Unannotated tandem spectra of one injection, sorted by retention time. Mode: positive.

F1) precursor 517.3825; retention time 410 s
102.0646;10 | 133.0833;39 | 177.0903;28 | 232.1326;12 | 265.1606;14 | 289.1615;17 |
301.2274;12 | 320.1793;19 | 321.1679;16 | 331.2085;10 | 333.1890;14 | 364.7811;16 |
382.2367;11 | 406.7463;11 | 414.7572;21 | 417.2391;18 | 417.7357;11 | 484.3576;11 |
499.1995;11 | 505.8623;100 | 506.3618;66 | 506.8703;28 | 507.3636;16 | 508.3432;56 |
508.8414;41 | 509.3502;22 | 514.3778;100 | 514.8787;58 | 515.3777;36 | 515.8815;11

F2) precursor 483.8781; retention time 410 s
113.1292;14 | 133.0837;28 | 177.1139;21 | 184.2186;13 | 221.1379;22 | 232.1287;23 |
233.1303;13 | 243.1500;21 | 246.1478;14 | 255.2311;37 | 268.2158;13 | 271.2640;24 |
283.1737;36 | 310.2012;13 | 315.2923;19 | 317.7010;13 | 342.7659;23 | 384.2362;20 |
384.7366;13 | 392.7464;22 | 393.7505;13 | 395.2228;13 | 397.2422;16 | 461.8464;15 |
462.3293;21 | 465.3782;100 | 466.3823;23 | 472.3053;13 | 475.3401;23 | 475.8378;31 |
476.3401;29 | 480.8187;14

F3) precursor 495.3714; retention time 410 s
133.0858;24 | 146.0949;8 | 177.1118;17 | 199.1281;14 | 221.1382;29 | 232.1317;11 |
333.1919;14 | 342.7666;8 | 345.2446;7 | 353.2122;7 | 369.0779;7 | 384.2337;11 |
392.7427;19 | 395.2270;13 | 406.2463;8 | 437.2254;7 | 461.8293;9 | 483.8495;95 |
484.3530;70 | 484.8503;41 | 485.3536;13 | 485.8755;7 | 486.3268;57 | 486.8289;54 |
487.3303;20 | 492.3609;95 | 492.8618;100 | 493.0776;7 | 493.3648;50

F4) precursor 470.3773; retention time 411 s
102.0646;3 | 133.0855;11 | 155.0992;3 | 177.1109;11 | 210.1165;3 | 221.1353;6 |
232.1262;3 | 243.1508;3 | 265.1645;5 | 271.2647;3 | 276.1566;3 | 295.6873;3 |
298.1638;3 | 315.2931;2 | 317.7090;3 | 321.2474;3 | 323.2296;3 | 333.1891;3 |
345.2482;3 | 362.2224;8 | 362.7262;5 | 370.7375;12 | 371.2370;4 | 373.2127;10 |
453.3239;3 | 453.8231;3 | 454.3291;3 | 461.8371;100 | 462.3383;67 | 462.8387;16 |
463.0317;3 | 463.3458;5 | 464.3139;34 | 464.8160;20 | 465.3208;3

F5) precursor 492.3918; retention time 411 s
102.0671;7 | 124.0823;11 | 133.0860;18 | 221.1389;7 | 254.1438;5 | 265.1573;5 |
271.2625;8 | 298.7363;5 | 320.7559;6 | 323.2272;7 | 345.2286;7 | 350.3166;5 |
365.2872;5 | 370.7450;5 | 377.1805;6 | 384.2342;5 | 384.7362;10 | 386.8019;5 |
393.7494;7 | 449.7032;5 | 451.1975;9 | 475.3411;8 | 481.2615;6 | 483.8512;100 |
484.3499;41 | 484.8567;25 | 485.3493;9 | 486.3271;42 | 486.3747;10 | 486.8237;22 |
487.3188;9 | 488.5628;6

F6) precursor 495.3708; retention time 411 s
133.0834;28 | 144.0809;13 | 167.0961;11 | 177.1113;12 | 199.1401;11 | 213.1249;12 |
219.1164;12 | 232.1362;19 | 255.2297;12 | 265.1638;18 | 271.2630;21 | 273.2732;13 |
282.1857;11 | 287.1502;12 | 320.7520;12 | 343.2452;10 | 384.2271;25 | 385.7391;11 |
392.7327;12 | 393.7471;17 | 395.2173;18 | 395.7276;14 | 415.2808;17 | 439.0580;14 |
462.3250;13 | 475.8455;11 | 476.3270;13 | 483.8452;46 | 484.3497;39 | 484.8518;30 |
486.3292;68 | 486.8263;46 | 487.3237;14 | 492.3628;100 | 492.8598;60 | 493.3643;17

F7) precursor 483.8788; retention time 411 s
125.1320;18 | 133.0879;29 | 134.0939;15 | 177.1114;47 | 221.1393;16 | 227.0955;16 |
230.1528;16 | 232.1296;26 | 239.1508;22 | 285.2801;14 | 288.2057;17 | 296.1920;19 |
309.1888;26 | 315.2908;24 | 353.2139;16 | 362.2271;26 | 375.2336;16 | 381.2034;18 |
384.7346;30 | 392.7475;56 | 400.2106;15 | 440.8679;15 | 443.2673;18 | 450.2884;34 |
465.3798;100 | 466.3833;24 | 467.3851;19 | 472.3045;27 | 472.8017;17 | 473.3052;24 |
475.3387;34 | 475.8318;26 | 476.3515;33 | 480.8097;29 | 481.3294;18 | 482.2958;16

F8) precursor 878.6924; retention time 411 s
89.0583;44 | 117.0907;44 | 133.0860;66 | 177.1125;63 | 204.1597;35 | 233.1151;32 |
267.1813;35 | 271.2594;24 | 283.2576;61 | 284.1931;31 | 296.1646;42 | 309.3124;42 |
310.2785;23 | 311.1965;37 | 315.2913;34 | 324.7993;40 | 327.1997;32 | 351.8439;34 |
353.2251;44 | 369.9836;34 | 438.1003;32 | 441.2645;31 | 452.3209;34 | 636.3932;34 |
662.3468;39 | 679.3958;29 | 704.1451;39 | 861.6084;92 | 862.4354;34 | 862.6150;100 |
866.0065;34 | 871.5873;61 | 874.5439;31 | 875.4803;26 | 876.0252;35 | 876.5309;47

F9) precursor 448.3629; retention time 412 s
102.0679;4 | 117.0915;6 | 133.0856;14 | 183.2101;8 | 199.1243;5 | 227.2375;5 |
232.1316;7 | 254.1441;5 | 265.1592;5 | 271.2633;5 | 289.1616;6 | 315.2917;7 |
340.2081;17 | 340.7110;13 | 345.2420;5 | 348.7202;18 | 349.2164;4 | 351.2012;10 |
351.6969;9 | 431.3015;4 | 431.8094;4 | 437.2347;4 | 439.8237;100 | 440.3250;56 |
440.8253;28 | 442.3015;66 | 442.8010;35 | 443.3041;14 | 443.8041;6 | 445.3383;8 |
445.4111;5

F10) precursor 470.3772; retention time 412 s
133.0861;25 | 166.0825;6 | 168.1050;7 | 177.1079;13 | 183.2134;6 | 199.1232;7 |
255.2480;6 | 271.2164;6 | 276.1598;8 | 295.6891;8 | 315.2870;8 | 317.6933;7 |
333.1943;7 | 337.7935;6 | 342.7555;6 | 362.2201;6 | 370.7353;29 | 371.2386;6 |
373.2087;11 | 409.3102;6 | 413.3949;6 | 419.2160;9 | 420.2914;9 | 438.2585;6 |
453.3358;13 | 453.8232;6 | 461.8376;100 | 462.3375;44 | 462.3786;6 | 462.8377;32 |
463.3357;10 | 464.3115;53 | 464.8178;27 | 465.0363;7 | 465.3311;10 | 468.4022;9

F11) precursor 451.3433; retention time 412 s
133.0844;17 | 155.1026;8 | 177.1106;15 | 221.1384;16 | 227.2363;12 | 239.1529;7 |
254.1439;15 | 276.1588;13 | 333.1902;8 | 334.1943;7 | 340.2101;16 | 340.6995;12 |
348.7285;11 | 349.2261;11 | 351.2006;28 | 351.7016;20 | 378.2156;14 | 431.3147;9 |
439.8250;45 | 440.3247;51 | 440.8276;42 | 441.3293;11 | 442.0291;7 | 442.3012;100 |
442.8031;50 | 443.3033;18 | 443.8043;8 | 448.3353;55 | 448.8404;28 | 449.3385;19

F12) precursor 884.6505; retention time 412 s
109.0993;36 | 149.1020;39 | 178.1174;41 | 219.9559;37 | 266.0970;36 | 283.2822;46 |
284.0992;34 | 297.9876;37 | 339.9418;36 | 358.1708;46 | 429.2814;46 | 453.2939;39 |
507.3372;36 | 537.3556;41 | 581.2726;36 | 593.3613;41 | 615.4088;34 | 675.8152;36 |
689.4975;36 | 711.3701;45 | 723.7148;37 | 725.8022;39 | 752.7375;41 | 767.4822;37 |
788.6385;46 | 834.3446;41 | 837.4141;36 | 842.4269;37 | 866.6560;34 | 873.5350;36 |
877.3351;34 | 880.6461;62 | 881.6426;100 | 882.0349;66 | 882.0880;39 | 882.6530;37

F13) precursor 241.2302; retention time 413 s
91.0544;8 | 95.0857;31 | 97.0638;13 | 105.0691;8 | 107.0853;15 | 109.1002;19 |
111.0804;29 | 111.1184;14 | 121.1014;39 | 123.1163;21 | 125.0966;25 | 125.1320;11 |
127.1506;10 | 129.0934;9 | 135.1163;46 | 137.1328;15 | 139.1106;18 | 143.1083;23 |
143.1422;8 | 149.0923;9 | 149.1320;59 | 153.1273;37 | 154.1277;13 | 163.1463;32 |
167.1400;18 | 169.1610;9 | 181.0856;9 | 181.1551;12 | 181.1937;10 | 205.1934;100 |
206.1996;20 | 207.2050;15 | 209.0866;8 | 217.1052;9 | 223.2049;74 | 224.2090;14

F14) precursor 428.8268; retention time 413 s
133.0847;17 | 155.0894;9 | 173.1248;9 | 221.1382;25 | 232.1301;15 | 262.1294;11 |
264.1483;8 | 298.1799;10 | 309.2880;8 | 311.2939;12 | 326.2162;8 | 326.7080;8 |
329.1857;31 | 329.6884;14 | 330.1904;10 | 330.2251;9 | 340.2088;35 | 340.7058;9 |
406.2385;8 | 409.7952;15 | 412.3366;8 | 417.8077;39 | 418.3105;59 | 418.8114;15 |
420.2896;100 | 420.7925;59 | 421.2916;23 | 426.3240;8 | 426.8263;21

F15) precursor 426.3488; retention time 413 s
89.0564;7 | 133.0856;16 | 166.0108;8 | 183.2066;14 | 184.2159;7 | 221.1406;8 |
244.1555;7 | 257.9998;7 | 265.1711;10 | 274.2042;10 | 289.1616;13 | 297.1714;10 |
298.1778;8 | 299.2314;8 | 299.2589;8 | 315.2888;8 | 318.1969;15 | 318.6985;9 |
323.2294;10 | 326.7169;12 | 327.2088;7 | 329.1875;16 | 329.6823;8 | 337.0923;7 |
345.7448;9 | 384.1416;8 | 409.2939;13 | 410.2934;9 | 417.8097;100 | 418.3117;50 |
418.8053;18 | 419.3153;10 | 420.2881;95 | 420.7885;40 | 420.8378;8 | 421.2949;8

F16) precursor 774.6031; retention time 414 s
97.0638;6 | 103.0512;5 | 133.0862;21 | 177.1124;13 | 206.1075;5 | 221.1358;12 |
227.2454;5 | 255.2316;100 | 256.2346;17 | 257.2387;5 | 265.1654;10 | 271.2631;12 |
272.2686;8 | 283.1731;7 | 283.2606;8 | 284.2642;5 | 293.1819;5 | 309.1810;5 |
315.2859;13 | 353.2118;10 | 363.0488;5 | 379.9779;5 | 387.3120;6 | 397.2350;5 |
441.2728;5 | 541.4330;5 | 567.3321;5 | 591.3741;7 | 592.3740;6 | 666.6880;6 |
707.5082;5 | 748.6307;5 | 754.0148;5 | 757.2940;5 | 757.5269;14 | 771.9805;5

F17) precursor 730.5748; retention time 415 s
117.0909;10 | 129.0927;4 | 133.0853;19 | 161.1169;4 | 175.0954;5 | 177.1115;11 |
178.1148;6 | 183.2113;6 | 221.1380;20 | 227.2371;4 | 255.2317;100 | 256.2365;20 |
257.2402;5 | 265.1634;6 | 271.2647;7 | 272.2643;6 | 283.1794;4 | 308.1772;4 |
309.1924;10 | 315.2889;12 | 316.2897;4 | 317.2901;5 | 353.2193;7 | 371.2311;5 |
397.2384;6 | 419.2324;6 | 441.2688;4 | 481.2473;4 | 507.2821;5 | 509.3972;6 |
547.3299;5 | 625.4341;4 | 713.4965;18 | 713.5446;10 | 714.5064;18 | 715.5071;5

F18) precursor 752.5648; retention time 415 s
228.2475;65 | 249.9554;32 | 271.2721;38 | 283.2597;34 | 302.9883;29 | 311.2877;29 |
315.2712;29 | 322.9817;38 | 377.8146;46 | 401.2216;38 | 403.2711;38 | 535.5461;43 |
553.7804;37 | 601.2524;34 | 601.4621;29 | 626.2825;40 | 641.5093;45 | 656.8936;40 |
697.3928;37 | 708.7637;31 | 731.5226;22 | 731.5601;25 | 748.5735;52 | 748.7968;23 |
749.5619;100 | 750.3931;31 | 750.5575;34 | 750.9824;31

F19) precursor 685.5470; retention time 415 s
133.0856;31 | 141.1062;9 | 149.0583;11 | 177.1109;22 | 178.1122;9 | 183.2115;10 |
210.0248;9 | 221.1391;20 | 222.0693;10 | 227.2381;15 | 255.2293;100 | 255.2773;9 |
256.2391;23 | 265.1653;17 | 266.1717;8 | 271.2634;21 | 283.2702;9 | 298.1628;11 |
299.2550;8 | 309.1920;29 | 315.2878;22 | 316.2981;15 | 385.1888;9 | 397.2470;9 |
485.3251;12 | 491.4001;15 | 492.3936;9 | 503.3074;21 | 505.3153;11 | 553.4355;11 |
589.6769;9 | 633.4327;9 | 641.4836;16 | 643.3537;9 | 664.3901;9 | 669.4772;26

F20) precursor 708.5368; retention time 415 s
133.0829;18 | 175.1423;20 | 209.1182;22 | 241.1978;19 | 251.9112;18 | 253.0295;18 |
255.2259;57 | 261.1292;18 | 281.1314;18 | 283.2637;19 | 287.1705;23 | 291.1937;23 |
309.2779;26 | 315.1900;21 | 315.2924;19 | 337.1231;22 | 349.2124;19 | 365.1368;100 |
366.1425;45 | 366.3939;18 | 367.1420;29 | 372.3969;21 | 383.1914;21 | 398.1690;18 |
409.3224;21 | 473.1562;19 | 489.8821;19 | 628.1697;18 | 657.4083;25 | 687.4973;14 |
688.5299;21 | 691.0439;26 | 697.9442;18 | 704.5424;59 | 705.5454;64 | 706.5452;30

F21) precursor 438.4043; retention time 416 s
120.0887;7 | 127.1483;7 | 133.0884;20 | 134.0848;7 | 151.0994;7 | 177.1108;14 |
183.2161;7 | 195.1235;6 | 201.0835;7 | 210.0335;7 | 221.1406;7 | 227.1972;7 |
233.1151;8 | 239.1496;61 | 240.1477;9 | 241.1528;7 | 271.2642;8 | 280.0657;8 |
289.1583;7 | 293.1920;7 | 305.1273;8 | 415.1108;7 | 421.3531;100 | 422.3551;29 |
423.3703;4 | 428.2565;7 | 429.7967;7

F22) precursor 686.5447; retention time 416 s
117.0924;4 | 125.1343;3 | 133.0851;11 | 134.0917;3 | 161.1134;3 | 177.1107;13 |
183.2073;4 | 221.1377;6 | 223.1518;3 | 227.2319;4 | 255.2319;100 | 256.2370;10 |
257.2395;4 | 265.1675;6 | 271.2633;13 | 272.2740;3 | 297.2538;3 | 309.1857;3 |
309.2810;4 | 315.2871;8 | 365.1349;3 | 372.2359;3 | 387.3102;4 | 415.2476;6 |
431.3376;3 | 459.2770;3 | 503.3110;6 | 573.6528;3 | 597.4627;4 | 632.0727;3 |
641.5056;3 | 666.9655;3 | 669.4783;27 | 670.4849;11 | 671.5021;4 | 684.6255;3

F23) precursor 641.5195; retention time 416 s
111.0413;5 | 117.0895;8 | 119.0843;6 | 133.0851;39 | 137.1293;5 | 161.1245;6 |
177.1112;28 | 178.1157;7 | 183.2135;6 | 221.1373;11 | 223.1522;7 | 227.2036;5 |
227.2395;7 | 239.0690;8 | 255.2320;100 | 256.2357;22 | 265.1584;10 | 271.1609;6 |
271.2603;23 | 283.1753;5 | 286.1709;7 | 298.1698;6 | 309.2836;14 | 310.2843;7 |
315.2886;17 | 316.2967;12 | 325.2045;6 | 337.0991;9 | 365.1261;6 | 388.3091;6 |
415.2480;6 | 459.2825;14 | 482.5874;7 | 597.4478;12 | 625.4520;47 | 626.4548;20

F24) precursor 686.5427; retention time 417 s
79.0486;13 | 126.0634;11 | 129.8891;14 | 133.0842;19 | 137.0944;10 | 175.1324;10 |
177.1115;18 | 179.1273;10 | 180.0892;14 | 183.2135;11 | 227.2019;20 | 233.0636;10 |
243.1254;11 | 253.2162;10 | 255.1974;12 | 255.2316;100 | 256.2363;25 | 259.2085;10 |
265.1705;19 | 271.2564;14 | 283.2657;11 | 291.1566;10 | 298.2728;10 | 309.2747;18 |
348.2918;10 | 354.2163;12 | 381.3279;10 | 387.3168;15 | 447.3582;11 | 459.3250;12 |
628.0853;11 | 639.3864;11 | 669.4703;45 | 671.4827;17 | 675.4282;11 | 678.4439;12

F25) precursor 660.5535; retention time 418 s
89.0594;2 | 117.0911;2 | 133.0852;4 | 161.1162;4 | 177.1104;7 | 221.1344;4 |
271.2633;3 | 315.2881;4 | 459.2787;5 | 510.6703;2 | 641.4825;34 | 642.4869;13 |
643.4887;2 | 644.4918;2 | 655.7428;2 | 658.5096;100

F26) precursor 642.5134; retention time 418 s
109.1013;9 | 127.1460;7 | 133.0912;7 | 177.1148;9 | 183.2063;7 | 210.1141;7 |
217.1022;6 | 220.2037;6 | 221.1369;5 | 223.1193;7 | 227.1974;6 | 255.2314;100 |
256.2352;10 | 257.1446;6 | 265.1623;5 | 267.1683;6 | 309.2765;10 | 315.2181;6 |
371.2274;6 | 374.2175;7 | 419.2225;5 | 421.2987;6 | 422.3440;7 | 431.3270;6 |
459.2590;4 | 470.7718;6 | 478.2032;6 | 561.1641;6 | 582.6730;6 | 597.4623;5 |
625.4497;25 | 625.5412;7 | 626.4532;4

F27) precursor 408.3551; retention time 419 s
109.1055;8 | 113.9731;9 | 115.9527;6 | 121.0262;6 | 142.9614;6 | 149.0704;6 |
227.2001;100 | 228.1987;10 | 229.2047;4 | 230.2010;7 | 238.1383;6 | 243.1965;6 |
277.1618;6 | 282.1294;26 | 284.8873;6 | 303.1509;7 | 327.1681;6 | 328.1328;10 |
338.1151;6 | 339.1726;6 | 344.1691;9 | 356.1456;6 | 364.1502;5 | 365.1347;6 |
369.1714;5 | 370.2436;6 | 387.1715;10 | 391.3138;5

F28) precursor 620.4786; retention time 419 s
105.0322;52 | 133.0851;33 | 135.1181;37 | 163.0770;63 | 167.0421;35 | 178.1201;37 |
184.2077;30 | 245.0696;35 | 278.0197;41 | 306.2256;35 | 309.2761;100 | 310.2817;32 |
311.1438;37 | 312.1546;35 | 314.0896;30 | 322.0889;37 | 337.0959;43 | 369.1254;52 |
391.8033;40 | 402.9876;32 | 427.1585;30 | 536.6829;33 | 543.2616;30 | 545.3721;30 |
550.7386;33 | 554.0984;32 | 555.3580;30 | 617.3008;29 | 617.4346;24 | 617.5076;38

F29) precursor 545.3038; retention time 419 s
123.0413;58 | 142.9373;100 | 188.1057;58 | 191.1171;48 | 201.1103;42 | 211.2106;58 |
221.1468;70 | 239.2133;48 | 273.1798;55 | 274.1769;42 | 289.2123;62 | 297.2844;48 |
299.1487;48 | 309.2766;72 | 316.7094;48 | 327.6684;70 | 329.2054;42 | 333.2390;100 |
334.2692;50 | 337.1032;50 | 353.2604;50 | 397.2875;45 | 411.0335;52 | 421.2861;38 |
441.3123;77 | 442.3163;35 | 465.2918;35 | 466.4121;75 | 467.4010;38 | 497.0941;60 |
498.9932;67 | 508.3408;50 | 516.0935;62 | 529.3434;48 | 542.5349;38 | 543.3430;45

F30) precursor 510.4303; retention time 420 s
97.1000;4 | 111.1124;2 | 124.1199;2 | 133.0859;8 | 141.1628;2 | 177.0180;3 |
177.1135;7 | 183.2118;2 | 191.1803;2 | 195.1232;3 | 204.1568;3 | 221.1399;2 |
227.2034;2 | 227.2318;3 | 253.1337;3 | 255.2305;100 | 256.2361;17 | 265.1610;4 |
271.2581;3 | 276.1466;2 | 283.1713;3 | 283.2554;3 | 284.8067;2 | 299.7886;2 |
321.8499;2 | 327.1984;8 | 338.1078;2 | 388.3244;2 | 405.7822;2 | 440.0875;2 |
449.7834;3 | 465.3749;4 | 485.8127;3 | 493.3702;19 | 494.3782;10 | 495.3784;5

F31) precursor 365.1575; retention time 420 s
116.9804;31 | 140.9928;36 | 159.9700;31 | 163.0703;36 | 165.0336;33 | 174.9897;30 |
196.9856;30 | 243.0991;31 | 251.0479;36 | 281.1179;30 | 285.1399;52 | 303.1491;27 |
321.1581;100 | 324.2798;28 | 333.2812;31 | 339.1655;27 | 344.1691;40

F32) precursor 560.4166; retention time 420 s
105.0303;57 | 177.0841;62 | 204.1796;51 | 235.0374;54 | 262.1100;51 | 269.2032;76 |
305.2156;49 | 309.1782;35 | 310.2844;57 | 331.1638;51 | 334.1638;57 | 365.1351;57 |
419.2852;54 | 465.3714;62 | 482.3964;43 | 483.4041;100 | 506.9566;51 | 540.4147;49 |
557.2706;41 | 557.4042;38 | 557.8158;54

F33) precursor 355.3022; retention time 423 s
113.0786;52 | 117.0722;39 | 118.0871;100 | 135.0836;48 | 147.0868;50 | 195.2125;50 |
295.2754;41 | 313.2949;30 | 331.3055;34

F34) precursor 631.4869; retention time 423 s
111.1189;36 | 133.0857;33 | 141.1088;36 | 177.1135;35 | 243.0977;36 | 253.9224;38 |
261.1071;51 | 311.9269;35 | 338.1376;47 | 409.1295;35 | 419.3063;36 | 435.7530;38 |
486.3468;40 | 508.1937;53 | 622.9224;44 | 623.4401;58 | 625.4279;35 | 628.4478;29 |
628.5172;36 | 629.2365;100 | 629.3670;25 | 629.4346;33

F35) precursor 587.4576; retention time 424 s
89.0583;43 | 97.0638;55 | 102.0666;39 | 107.0819;43 | 111.1167;86 | 117.0923;45 |
124.0811;51 | 133.0876;47 | 155.0961;57 | 173.1536;43 | 177.1092;39 | 178.0167;41 |
192.9439;43 | 197.2286;39 | 223.1105;47 | 230.1680;43 | 287.1470;39 | 309.2042;57 |
309.2881;43 | 327.2225;39 | 427.3044;39 | 480.7928;43 | 509.4086;49 | 534.8701;39 |
538.9656;37 | 557.1402;43 | 568.1897;43 | 578.9102;100 | 579.9170;39 | 580.4248;41 |
581.3798;41 | 581.8935;55

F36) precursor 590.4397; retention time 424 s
102.0646;9 | 107.0490;9 | 113.1292;11 | 122.0620;9 | 131.0723;9 | 133.0856;32 |
144.0762;9 | 176.1331;9 | 177.1143;11 | 221.1355;13 | 228.1545;11 | 239.1212;10 |
265.1639;11 | 298.1766;10 | 333.2007;12 | 337.1069;14 | 337.1363;9 | 338.1080;19 |
375.2222;10 | 480.8004;11 | 509.4089;22 | 578.9143;22 | 579.4080;20 | 579.9155;10 |
581.3917;23 | 581.8783;29 | 586.9958;10 | 587.4230;98 | 587.9329;100 | 588.3116;11 |
588.4272;79 | 588.9371;12

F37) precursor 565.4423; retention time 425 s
80.0202;11 | 102.0666;24 | 125.1254;11 | 133.0850;15 | 144.0762;11 | 221.1357;10 |
232.1358;12 | 265.1648;17 | 267.1782;10 | 276.1567;11 | 285.2802;16 | 298.1628;10 |
305.2073;14 | 326.2199;10 | 334.2004;10 | 344.1522;10 | 353.1805;12 | 377.2242;17 |
393.8014;10 | 427.7713;11 | 458.7898;10 | 505.2574;10 | 506.4200;11 | 509.2022;10 |
519.2921;10 | 530.4651;10 | 548.3807;10 | 556.8981;100 | 557.3960;84 | 557.8979;29 |
558.2765;10 | 559.3799;25 | 559.8651;12 | 560.3661;14

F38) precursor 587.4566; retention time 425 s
111.0727;18 | 118.0949;14 | 133.0865;26 | 146.0950;18 | 227.1651;12 | 227.2065;14 |
253.2004;17 | 283.2603;22 | 284.2603;13 | 337.0979;10 | 352.3067;14 | 377.2141;11 |
385.1889;15 | 465.3053;15 | 476.9784;12 | 509.4074;20 | 510.4366;15 | 545.7997;12 |
556.8973;9 | 569.3276;9 | 576.3845;14 | 578.9092;100 | 578.9648;12 | 579.4131;20 |
579.7689;12 | 579.9172;13 | 581.3880;12 | 581.8052;12 | 584.4817;20 | 584.7437;12 |
585.4150;12 | 585.4944;20

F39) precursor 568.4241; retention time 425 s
133.0859;17 | 166.0877;10 | 177.1129;17 | 243.1504;7 | 265.9707;7 | 279.1848;7 |
309.6938;8 | 311.2891;10 | 435.9103;7 | 450.2728;8 | 458.7880;7 | 459.3036;10 |
468.7641;7 | 481.2562;11 | 556.8967;32 | 557.3997;42 | 557.8951;19 | 558.3973;7 |
559.3745;13 | 559.4985;7 | 559.8736;11 | 565.4138;90 | 565.5200;7 | 565.9111;100 |
566.2673;7 | 566.4142;33 | 566.9137;11

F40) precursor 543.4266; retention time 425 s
99.1136;17 | 102.0646;21 | 127.1506;17 | 133.0864;39 | 144.0714;20 | 175.1345;15 |
187.1282;16 | 221.1430;15 | 232.1206;16 | 233.0727;22 | 244.1339;15 | 299.1455;16 |
317.7165;19 | 318.1939;19 | 329.2035;17 | 353.2179;26 | 373.9178;18 | 418.8093;16 |
428.7651;18 | 436.7866;21 | 437.2770;17 | 489.8207;18 | 508.6953;20 | 509.9921;17 |
511.7896;18 | 519.0158;16 | 522.1776;17 | 526.8584;18 | 534.8843;100 | 534.9391;18 |
535.3836;77 | 535.8913;61 | 536.4034;21 | 537.3591;24 | 538.9056;17

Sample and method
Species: Homo sapiens
Mass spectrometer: maXis
Preparation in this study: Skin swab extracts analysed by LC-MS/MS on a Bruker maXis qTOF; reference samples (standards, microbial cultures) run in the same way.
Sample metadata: material: skin swab
Title: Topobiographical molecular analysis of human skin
